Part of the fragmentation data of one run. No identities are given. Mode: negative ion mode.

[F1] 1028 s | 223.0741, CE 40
strong (>30%): 55.8929 86.1196 194.7675 196.0655 201.8431

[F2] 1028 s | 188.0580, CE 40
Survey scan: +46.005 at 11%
strong (>30%): 57.8553 63.3231 65.9564 69.9054 91.4861 131.5372 178.3668

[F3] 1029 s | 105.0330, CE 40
strong (>30%): 65.0139 78.0218 105.0332
medium (5-30%): 64.0061 64.0187 79.0297
weak (<5%): 77.0141

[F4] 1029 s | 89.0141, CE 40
strong (>30%): 89.0142
medium (5-30%): 62.0030
weak (<5%): 50.0027 77.9980

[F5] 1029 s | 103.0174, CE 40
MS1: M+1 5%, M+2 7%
strong (>30%): 76.0061 103.0175
medium (5-30%): 50.0030 59.0132
weak (<5%): 64.0061

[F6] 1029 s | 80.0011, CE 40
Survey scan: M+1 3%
strong (>30%): 64.0061 80.0012
medium (5-30%): 77.0141

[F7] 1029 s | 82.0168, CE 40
strong (>30%): 82.0170
weak (<5%): 78.8764

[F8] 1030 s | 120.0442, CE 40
strong (>30%): 50.0028 65.0138 77.0140 93.0091
medium (5-30%): 52.0185 65.9980 68.0138 92.0249 93.0206 120.0441
weak (<5%): 118.0415

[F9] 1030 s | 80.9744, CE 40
strong (>30%): 80.9164 81.0453
medium (5-30%): 80.0012
weak (<5%): 80.0331 81.0050

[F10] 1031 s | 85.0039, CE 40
strong (>30%): 85.0038
weak (<5%): 57.9931

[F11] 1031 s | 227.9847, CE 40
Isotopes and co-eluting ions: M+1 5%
strong (>30%): 57.2024 68.6129 73.2323 73.5332 75.4347 79.0655 182.6434 216.1665

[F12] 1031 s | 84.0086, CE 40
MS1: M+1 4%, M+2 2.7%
strong (>30%): 51.2358 69.6610

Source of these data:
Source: Canis lupus familiaris
Instrument: Thermo Q Exactive Orbitrap
Preparation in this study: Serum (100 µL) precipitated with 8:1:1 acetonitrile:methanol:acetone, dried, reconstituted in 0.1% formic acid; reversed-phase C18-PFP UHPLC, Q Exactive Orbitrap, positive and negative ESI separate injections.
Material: serum
Sample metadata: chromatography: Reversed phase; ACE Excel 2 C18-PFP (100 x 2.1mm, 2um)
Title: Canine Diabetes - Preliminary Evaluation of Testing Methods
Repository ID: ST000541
